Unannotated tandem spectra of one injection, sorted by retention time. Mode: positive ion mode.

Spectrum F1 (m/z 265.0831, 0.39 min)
265.0820 (13), 207.0141 (3), 167.0853 (100), 166.9500 (32), 166.0749 (5), 165.0688 (17), 152.0615 (21), 149.0220 (7), 114.8939 (9), 100.9179 (6)

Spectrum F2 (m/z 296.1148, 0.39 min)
222.9899 (4), 214.8662 (5), 149.0229 (10), 138.9372 (9), 137.9425 (7), 136.9389 (9), 116.8909 (68), 114.8930 (100), 112.8962 (9), 96.9219 (5)

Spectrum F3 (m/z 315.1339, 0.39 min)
297.1231 (3), 274.9294 (7), 240.0856 (3), 233.0541 (3), 150.9761 (100), 135.0028 (6), 116.8917 (5), 114.8923 (13), 112.8941 (3)

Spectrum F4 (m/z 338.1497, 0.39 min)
338.1525 (38), 262.7625 (25), 256.9834 (32), 255.9744 (31), 239.9143 (27), 207.0230 (24), 166.9503 (41), 136.9408 (26), 114.8919 (100), 112.8967 (38)

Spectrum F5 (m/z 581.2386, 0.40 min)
482.9239 (100), 400.9215 (37), 318.9187 (97), 316.9195 (43), 302.9437 (45), 300.9457 (47), 220.9404 (48), 218.9425 (52), 138.9380 (46), 136.9394 (62)

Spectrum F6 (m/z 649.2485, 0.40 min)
649.2557 (100), 551.2065 (34), 469.0053 (38), 316.9187 (50), 302.9456 (25), 294.8734 (37), 292.8754 (50), 234.9170 (30), 136.9394 (49), 112.8943 (25)

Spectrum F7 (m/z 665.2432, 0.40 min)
566.9297 (67), 484.9209 (55), 480.9267 (68), 321.0118 (91), 319.0128 (54), 316.9198 (99), 294.8723 (75), 292.8743 (100), 234.9139 (77), 136.9395 (90)

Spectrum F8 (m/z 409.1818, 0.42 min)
409.1822 (100), 310.8459 (16), 308.8493 (2), 234.9154 (1), 212.8693 (5), 210.8712 (1), 138.9386 (2), 136.9394 (4), 114.8927 (10), 112.8954 (5)

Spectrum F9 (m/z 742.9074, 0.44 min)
742.9091 (100), 644.9307 (25), 578.9033 (42), 562.9287 (70), 480.9260 (51), 464.9533 (38), 398.9223 (21), 316.9196 (46), 300.9457 (66), 218.9422 (30)

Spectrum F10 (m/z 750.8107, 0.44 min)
750.8135 (100), 652.8334 (41), 570.8328 (62), 554.8542 (37), 488.8271 (16), 472.8538 (55), 456.8789 (20), 316.9188 (33), 292.8748 (98), 136.9395 (15)

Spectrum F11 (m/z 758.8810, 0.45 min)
758.8828 (100), 660.9047 (36), 578.9017 (76), 562.9290 (32), 496.8998 (31), 480.9254 (59), 398.9236 (24), 316.9197 (67), 300.9452 (42), 218.9419 (28)

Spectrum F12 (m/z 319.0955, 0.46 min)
319.0937 (100), 274.9074 (9), 236.9146 (21), 234.9175 (4), 220.9411 (46), 218.9435 (24), 160.9026 (4), 138.9379 (98), 136.9395 (59), 94.9303 (7)

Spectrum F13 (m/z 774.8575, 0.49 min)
774.8560 (70), 727.4051 (39), 677.0132 (65), 676.8862 (47), 578.8312 (77), 520.8615 (33), 453.1638 (34), 398.9117 (100), 176.8737 (40), 136.9379 (38)

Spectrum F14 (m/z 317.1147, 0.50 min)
317.1153 (81), 299.1372 (4), 257.1353 (3), 234.9170 (17), 218.9427 (41), 196.9516 (3), 136.9394 (100)

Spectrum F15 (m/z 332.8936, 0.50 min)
332.8957 (13), 273.1082 (5), 234.9168 (68), 176.8748 (4), 136.9394 (100)

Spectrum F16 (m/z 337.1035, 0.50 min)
337.1045 (100), 319.2253 (4), 291.1951 (3), 255.0759 (10), 254.9120 (5), 238.9144 (12), 176.8750 (5), 172.9034 (5), 136.9402 (3), 112.8957 (4)

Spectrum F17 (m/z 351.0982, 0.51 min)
351.1002 (100), 291.1939 (3), 269.0306 (3), 269.0006 (17), 252.9203 (5), 197.0801 (2), 186.9952 (15), 114.8952 (2), 112.8952 (4), 104.9909 (5)

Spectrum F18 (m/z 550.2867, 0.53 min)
550.2900 (100), 491.2154 (18), 468.1413 (5), 453.1677 (81), 438.1917 (15), 437.1912 (16), 294.9315 (5), 184.0727 (6), 176.8737 (4), 104.1085 (5)

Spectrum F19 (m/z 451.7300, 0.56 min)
435.2993 (47), 416.3170 (100), 396.2122 (30), 392.1633 (30), 388.1964 (15), 354.0793 (7), 251.1986 (12), 239.1483 (35), 112.8933 (20)

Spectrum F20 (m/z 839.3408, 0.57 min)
839.3422 (11), 453.1670 (100), 425.1355 (25)

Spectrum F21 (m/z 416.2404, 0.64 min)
135.0802 (4), 120.0889 (67), 119.0855 (100)

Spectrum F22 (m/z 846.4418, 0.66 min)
846.4396 (17), 432.2365 (47), 415.2106 (100), 281.1378 (6), 135.0796 (3), 119.0852 (13)

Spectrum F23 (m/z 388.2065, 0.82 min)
371.3122 (5), 371.1883 (20), 332.1335 (100), 331.1297 (29), 315.1278 (9), 276.0715 (10), 232.0802 (6), 231.0760 (5), 176.0172 (17), 175.0144 (38)

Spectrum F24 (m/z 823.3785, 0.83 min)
823.3777 (45), 437.1925 (100), 409.1737 (19)

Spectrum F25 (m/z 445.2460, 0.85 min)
445.2475 (100), 427.3199 (4), 410.3286 (2), 409.3065 (5), 400.2175 (6), 344.1320 (3), 271.2056 (2), 120.0889 (3), 119.0851 (6), 59.0625 (21)

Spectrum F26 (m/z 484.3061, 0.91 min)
484.3053 (100), 467.3686 (7), 449.3602 (7), 431.3505 (9), 413.3431 (4), 403.3551 (5), 251.1261 (2), 100.1131 (5), 88.1133 (63), 88.0773 (4)

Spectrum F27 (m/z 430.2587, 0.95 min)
430.2579 (76), 413.1934 (8), 385.2028 (8), 370.1834 (11), 279.1225 (7), 251.1277 (57), 133.0640 (74), 119.0835 (7), 88.1120 (100), 88.0768 (9)

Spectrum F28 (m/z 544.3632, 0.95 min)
544.3622 (100), 526.3195 (3), 489.1227 (3), 261.1252 (2), 185.0767 (3), 184.0716 (6), 119.0842 (2), 104.1067 (2), 88.1126 (40), 88.0774 (4)

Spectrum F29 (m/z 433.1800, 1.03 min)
433.1777 (75), 416.2139 (100), 392.1661 (16), 351.1006 (9), 282.1400 (10), 281.1351 (9), 136.0834 (10), 135.0792 (17), 120.0883 (27), 119.0852 (100)

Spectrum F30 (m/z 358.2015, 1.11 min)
358.2014 (100), 341.0943 (66), 323.2629 (14), 313.1421 (49), 309.2456 (19), 274.9763 (18), 256.9637 (81), 239.0667 (9), 149.0239 (18), 91.0528 (12)

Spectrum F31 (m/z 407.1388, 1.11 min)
407.1391 (100), 389.3165 (4), 361.3157 (2), 351.0948 (6), 347.1651 (3), 347.1509 (2), 290.2696 (1), 286.9767 (6), 214.9533 (1), 133.0671 (1)

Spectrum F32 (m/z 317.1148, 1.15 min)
317.1141 (100), 300.2623 (13), 282.2502 (11), 281.2622 (3), 274.9715 (4), 264.2389 (4), 256.9645 (18), 246.2313 (4), 196.9507 (3), 137.0970 (2)

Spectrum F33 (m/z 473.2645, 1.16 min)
473.2639 (100), 471.7538 (1), 455.3460 (1), 119.0854 (1), 59.0625 (29)

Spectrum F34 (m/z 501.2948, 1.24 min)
501.2952 (100), 483.3751 (5), 471.2356 (1), 458.2354 (3), 442.2621 (3), 440.9649 (2), 419.1818 (6), 133.0644 (2), 119.0869 (2), 59.0624 (35)

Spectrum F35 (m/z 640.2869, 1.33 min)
640.2878 (100), 566.3197 (8), 558.2947 (21), 542.3199 (12), 537.1885 (32), 507.2383 (3), 499.2195 (7), 483.2457 (5), 262.0812 (6), 203.0065 (6)

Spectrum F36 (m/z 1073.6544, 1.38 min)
1073.6488 (100), 1062.6606 (18), 1061.6559 (40), 566.3218 (15), 558.2991 (3), 544.3401 (3), 543.3270 (10), 542.3208 (42), 520.3371 (4), 483.2491 (6)

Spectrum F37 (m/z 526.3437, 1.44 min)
526.3481 (100), 508.2825 (5), 467.2744 (42), 423.2471 (5), 385.2741 (12), 343.2809 (2), 337.2741 (3), 161.0192 (1), 104.1069 (4)

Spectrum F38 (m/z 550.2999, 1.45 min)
550.2968 (100), 507.2485 (29), 491.2770 (30), 393.0857 (5), 262.0794 (6), 203.0074 (4), 186.0797 (6), 185.0761 (8), 184.0738 (13), 104.1062 (11)

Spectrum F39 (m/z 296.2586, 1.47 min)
296.2578 (62), 279.2278 (13), 279.1833 (4), 279.1593 (12), 205.0858 (32), 184.0155 (8), 149.0226 (100), 147.9930 (4), 121.0292 (3)

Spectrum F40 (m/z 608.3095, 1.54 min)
608.3107 (100), 591.4740 (1), 573.4543 (2), 555.4420 (1), 549.2362 (20), 534.2909 (8), 521.3454 (2), 459.2354 (1), 445.2264 (3), 104.1085 (3)

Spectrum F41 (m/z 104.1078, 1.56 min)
104.1076 (100), 60.0821 (40), 59.0740 (2), 58.0762 (8), 58.0675 (31)

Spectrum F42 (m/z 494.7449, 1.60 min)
479.3316 (48), 477.3607 (12), 459.3770 (47), 431.1888 (23), 375.1845 (74), 375.1724 (21), 327.1974 (20), 229.0035 (33), 185.0795 (7), 184.0754 (100)

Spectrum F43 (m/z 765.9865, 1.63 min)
765.9904 (22), 519.3271 (19), 518.3231 (100), 460.2538 (4), 459.2484 (24), 104.1081 (5)

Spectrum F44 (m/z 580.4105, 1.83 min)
580.4056 (22), 522.3550 (100), 504.3426 (6), 440.2494 (7), 439.7486 (4), 184.0733 (15)

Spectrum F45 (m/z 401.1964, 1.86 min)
401.1975 (100), 359.1864 (4), 341.1848 (11), 341.0947 (5), 319.1912 (2), 312.2959 (2), 299.1871 (2), 281.1754 (4), 86.0327 (1), 85.0312 (1)

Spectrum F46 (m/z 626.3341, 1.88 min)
626.3365 (74), 624.4531 (4), 566.3188 (15), 544.3373 (100), 523.2302 (4), 485.2628 (39), 463.2199 (23), 105.1106 (12), 104.1069 (57)

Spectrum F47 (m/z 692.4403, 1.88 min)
692.4429 (59), 633.2930 (5), 632.4206 (6), 632.2915 (4), 603.1705 (6), 552.8213 (43), 552.3185 (100), 485.2617 (8), 262.0807 (6), 104.1075 (10)

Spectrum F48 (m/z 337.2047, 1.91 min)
337.2055 (42), 320.2854 (17), 319.2806 (12), 319.1937 (100), 225.0405 (22), 185.0105 (8), 152.0994 (33), 151.0967 (46), 133.0836 (9), 90.0648 (11)

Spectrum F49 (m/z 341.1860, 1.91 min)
341.1847 (100), 323.2960 (7), 323.2521 (4), 323.1883 (7), 301.1444 (8), 299.2569 (5), 281.2482 (24), 229.0394 (4), 228.0903 (6), 165.0682 (4)

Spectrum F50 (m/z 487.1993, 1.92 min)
487.2010 (100), 469.3231 (1), 428.2845 (3), 367.1348 (1), 353.1273 (11), 339.2925 (1), 219.0551 (17), 157.0637 (1)

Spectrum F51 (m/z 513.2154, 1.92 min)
513.2115 (33), 457.1509 (100)

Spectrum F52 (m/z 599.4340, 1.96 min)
599.4366 (100), 539.3494 (2), 526.2960 (4), 470.2278 (3), 436.2490 (3), 337.2047 (17), 319.1937 (57), 219.1745 (4), 184.0734 (3), 104.1075 (5)

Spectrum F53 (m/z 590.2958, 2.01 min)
590.2974 (97), 532.3362 (100), 473.2630 (48), 435.1700 (20), 429.2343 (6), 184.0725 (10), 104.1068 (7), 102.1299 (6), 88.1162 (5), 59.0634 (18)

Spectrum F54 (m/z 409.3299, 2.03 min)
409.3313 (100), 392.3435 (17), 391.3569 (9), 377.2667 (16), 373.3229 (6), 275.1943 (5), 196.1275 (5), 195.1188 (8), 177.0926 (12), 165.0915 (16)

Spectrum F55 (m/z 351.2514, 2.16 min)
351.2526 (100), 334.3071 (6), 333.2720 (11), 310.1691 (3), 223.2025 (2), 152.1012 (10), 151.0961 (31), 90.0626 (4), 89.0677 (3), 85.1015 (2)

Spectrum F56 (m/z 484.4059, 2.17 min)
484.4107 (100), 482.8195 (7), 467.3848 (26), 285.1800 (32), 284.1796 (31), 283.1732 (7), 135.0890 (4), 134.0901 (6), 133.0845 (9), 89.0592 (8)

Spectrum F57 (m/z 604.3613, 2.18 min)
604.3622 (100), 602.4786 (1), 546.3530 (18), 544.2209 (1), 531.2700 (7), 487.2798 (7), 341.3034 (3), 146.9814 (1), 119.0838 (1), 74.0977 (17)

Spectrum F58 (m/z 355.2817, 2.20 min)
355.2815 (100), 337.2742 (4), 331.2141 (5), 313.2048 (29), 295.1942 (60), 263.2342 (5), 245.2256 (4)

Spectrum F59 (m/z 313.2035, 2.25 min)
313.2068 (54), 295.1946 (100), 281.2425 (7), 205.0846 (22), 149.0234 (84), 91.0546 (63)

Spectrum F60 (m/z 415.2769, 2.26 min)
415.2820 (13), 355.2526 (6), 355.2166 (8), 331.2151 (7), 313.2048 (47), 295.1946 (100), 119.0856 (4)

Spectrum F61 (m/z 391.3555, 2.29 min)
391.3553 (52), 373.3401 (4), 331.1460 (7), 279.1592 (7), 195.1229 (3), 167.0335 (12), 149.0224 (100), 71.0898 (4), 59.0611 (8)

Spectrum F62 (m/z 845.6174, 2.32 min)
845.6190 (100), 842.7819 (2), 827.3699 (2), 785.5314 (1), 785.4909 (1), 562.3221 (1), 546.3599 (4), 314.3512 (2), 184.0723 (2), 104.1096 (2)

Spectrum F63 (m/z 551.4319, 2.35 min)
551.4313 (44), 534.2875 (80), 533.4621 (25), 533.3933 (25), 491.2820 (37), 295.1960 (16), 185.0740 (23), 184.0735 (100), 133.0649 (16), 119.0862 (33)

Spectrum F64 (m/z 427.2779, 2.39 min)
427.2812 (100), 391.3548 (3), 367.3202 (4), 344.9849 (2), 326.2022 (2), 325.2426 (3), 324.3255 (27), 307.2438 (2), 307.2275 (4), 85.0291 (2)

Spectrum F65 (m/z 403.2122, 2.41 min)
403.2137 (100), 385.3065 (2), 362.2341 (2), 361.2006 (2), 345.2083 (5), 343.2031 (4), 339.2250 (6), 321.2099 (28), 284.2635 (6), 81.0700 (1)

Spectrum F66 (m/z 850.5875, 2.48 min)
850.5903 (100), 568.3349 (9), 546.3533 (77), 487.2804 (14), 465.2342 (18)

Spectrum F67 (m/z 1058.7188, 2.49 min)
1058.7203 (100), 1055.3251 (1), 1048.7465 (1), 1047.7361 (16), 797.0319 (2), 546.3518 (3), 538.3950 (1), 524.3719 (17), 506.3596 (3), 184.0732 (1)

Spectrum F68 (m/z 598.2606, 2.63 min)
581.2412 (100), 525.1803 (52), 469.1208 (10), 413.0572 (3), 393.0862 (6), 337.0207 (4)

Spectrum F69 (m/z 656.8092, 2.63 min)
656.8091 (20), 654.3306 (12), 640.3131 (100), 639.3097 (35), 638.3096 (19), 637.3047 (90), 584.2513 (30), 583.2491 (19), 582.2443 (12), 581.2416 (34)

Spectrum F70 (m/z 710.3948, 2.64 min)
710.3936 (100), 659.2723 (2), 638.3063 (2), 637.3069 (7), 581.2426 (22), 525.1797 (10), 469.1122 (3), 393.0830 (2), 337.0217 (2), 74.0975 (21)

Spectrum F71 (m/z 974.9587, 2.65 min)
974.9593 (65), 966.4471 (4), 660.2915 (13), 659.2875 (73), 655.3342 (4), 654.3314 (16), 638.3076 (18), 637.3051 (100), 581.2418 (12)

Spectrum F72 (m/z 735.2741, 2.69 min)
735.2716 (100), 705.2742 (1), 675.3747 (1), 675.2563 (1), 600.3203 (1), 547.1171 (1), 487.0966 (1), 184.0722 (1)

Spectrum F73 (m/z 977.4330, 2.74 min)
977.4370 (58), 660.2887 (16), 659.2866 (100), 581.2451 (4)

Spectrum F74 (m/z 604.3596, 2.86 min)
604.3637 (100), 562.3795 (3), 546.3529 (10), 531.2732 (10), 487.2758 (5), 326.2753 (3), 325.2694 (5), 324.2807 (8), 323.2746 (9), 74.0977 (28)

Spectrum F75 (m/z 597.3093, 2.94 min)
597.3074 (100), 579.5005 (3), 579.4383 (1), 562.4868 (2), 537.2832 (4), 455.1355 (7), 403.2116 (1), 299.2587 (1), 281.2499 (1), 59.0620 (12)

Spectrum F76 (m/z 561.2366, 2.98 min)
561.2367 (100), 543.4648 (1), 526.9006 (1), 525.4650 (2), 502.2980 (3), 433.4033 (1)

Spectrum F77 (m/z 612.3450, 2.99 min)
612.3439 (41), 595.4951 (16), 559.3908 (64), 484.3836 (19), 443.3782 (13), 419.3778 (100), 418.3743 (49), 417.3727 (25), 152.0785 (27), 151.0746 (56)

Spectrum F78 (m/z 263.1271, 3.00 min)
263.1277 (100), 143.0543 (13), 143.0216 (6), 135.0791 (14), 129.0536 (7), 119.0867 (6), 104.9925 (18), 85.0294 (8), 69.0364 (8), 55.0558 (7)

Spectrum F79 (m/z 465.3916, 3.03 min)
465.3921 (100), 448.4037 (1), 447.3832 (3), 433.3446 (1), 423.2345 (4), 405.2251 (7), 257.0371 (2), 216.9263 (1), 88.1114 (1), 74.0996 (1)

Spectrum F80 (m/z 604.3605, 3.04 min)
604.3623 (100), 587.3353 (5), 546.3397 (4), 531.2785 (6), 386.1608 (2), 324.2904 (4), 324.2744 (3), 323.2768 (6), 184.0741 (6), 74.0982 (26)

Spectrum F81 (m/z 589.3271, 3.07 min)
589.3261 (100), 529.3420 (3), 59.0625 (43)

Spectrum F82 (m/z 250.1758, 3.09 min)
250.1756 (100), 223.9731 (15), 174.1227 (17), 149.0212 (32)

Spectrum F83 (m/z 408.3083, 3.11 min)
408.3088 (76), 406.2920 (13), 391.3384 (23), 362.3042 (19), 266.1716 (35), 250.1773 (100), 221.1749 (62), 206.1541 (12), 195.1217 (27), 178.1194 (11)

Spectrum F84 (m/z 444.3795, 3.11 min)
444.3805 (28), 384.2511 (12), 383.2462 (12), 342.2394 (39), 341.2394 (12), 324.2277 (100), 323.2260 (25), 311.2967 (11), 310.2154 (15), 59.0631 (11)

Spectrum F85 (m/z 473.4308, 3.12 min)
471.8397 (30), 471.7600 (30), 413.2988 (35), 413.2715 (16), 413.2256 (21), 342.2389 (13), 219.1812 (21), 88.1144 (46), 88.0749 (16), 59.0617 (100)

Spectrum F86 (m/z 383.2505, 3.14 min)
383.2551 (26), 359.2465 (5), 341.2362 (43), 323.2254 (100), 301.1403 (5)

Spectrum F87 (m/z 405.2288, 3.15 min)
405.2283 (100), 387.3171 (2), 387.2921 (2), 364.2543 (4), 347.2242 (4), 345.2995 (4), 345.2137 (6), 343.2357 (2), 341.2360 (21), 323.2245 (36)

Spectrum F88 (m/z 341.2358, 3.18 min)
341.2362 (47), 323.2243 (100), 299.2562 (12), 296.2904 (6), 281.2481 (24), 263.2357 (9), 253.2496 (5), 228.0943 (6), 165.0905 (11), 152.0636 (9)

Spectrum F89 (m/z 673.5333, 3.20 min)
673.5353 (53), 613.5034 (4), 389.2643 (5), 367.2820 (15), 329.2425 (100)

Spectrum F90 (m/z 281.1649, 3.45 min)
207.0866 (9), 206.0906 (7), 151.0273 (100), 150.0255 (80), 149.0226 (56), 123.0312 (3), 122.0313 (6), 121.0289 (4), 81.0697 (3)

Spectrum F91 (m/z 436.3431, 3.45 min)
436.3457 (100), 419.3753 (5), 419.3170 (6), 391.2836 (77), 279.1549 (16), 261.1561 (5), 167.0323 (8), 149.0221 (92), 113.1304 (7)

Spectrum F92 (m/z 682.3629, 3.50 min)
682.3629 (100), 665.3549 (2), 665.3277 (4), 637.3390 (21), 637.2983 (12), 600.4065 (2), 581.2775 (2), 581.2351 (3), 307.1174 (3), 263.1252 (1)

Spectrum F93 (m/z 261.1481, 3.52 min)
201.0581 (15), 178.0480 (15), 177.0842 (17), 160.0369 (28), 160.0018 (18), 159.0304 (20), 141.0046 (40), 140.0014 (29), 99.9796 (20), 98.9757 (100)

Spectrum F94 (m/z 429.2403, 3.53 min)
429.2393 (100), 412.3197 (3), 411.3789 (3), 380.3288 (1), 362.3098 (2), 310.2817 (5), 205.1224 (2), 165.0897 (29), 122.0761 (1), 88.1131 (2)

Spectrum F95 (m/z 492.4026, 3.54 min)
492.4034 (53), 475.2963 (92), 436.2422 (7), 433.2693 (24), 419.2337 (38), 363.1708 (86), 307.1077 (19), 251.0452 (26), 163.0153 (11), 102.1276 (100)

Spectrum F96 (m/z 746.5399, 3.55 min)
746.5389 (100), 729.3346 (3), 661.3438 (1), 547.3105 (3), 221.1203 (1), 184.0720 (6), 177.0902 (16), 133.0845 (2), 133.0646 (3), 89.0585 (1)

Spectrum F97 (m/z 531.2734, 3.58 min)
531.2737 (100), 411.1758 (7), 397.1961 (10), 307.1162 (5), 261.1096 (2), 243.1018 (5), 235.1462 (4), 149.0222 (5), 133.0646 (14), 119.0852 (49)

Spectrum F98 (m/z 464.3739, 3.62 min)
464.3763 (100), 447.3161 (4), 447.2895 (20), 446.4130 (9), 429.3709 (41), 382.3027 (11), 171.1379 (14), 165.0909 (99), 88.1125 (5), 74.0971 (75)

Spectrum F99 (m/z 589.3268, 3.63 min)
589.3257 (100), 571.4442 (5), 529.4642 (8), 529.2856 (1), 469.3630 (2), 469.1582 (2), 441.3262 (3), 382.2302 (2), 171.1114 (1), 59.0639 (16)

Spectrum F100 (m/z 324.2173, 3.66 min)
324.2166 (39), 307.2461 (6), 279.1579 (43), 263.9885 (7), 251.1832 (3), 242.2471 (10), 205.0842 (35), 149.0227 (100), 88.1159 (8)

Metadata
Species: Homo sapiens
Preparation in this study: Serum lipid extraction.
This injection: material: serum; clinical group: secondary progressive multiple sclerosis; method: LC-QTOF positive mode
Data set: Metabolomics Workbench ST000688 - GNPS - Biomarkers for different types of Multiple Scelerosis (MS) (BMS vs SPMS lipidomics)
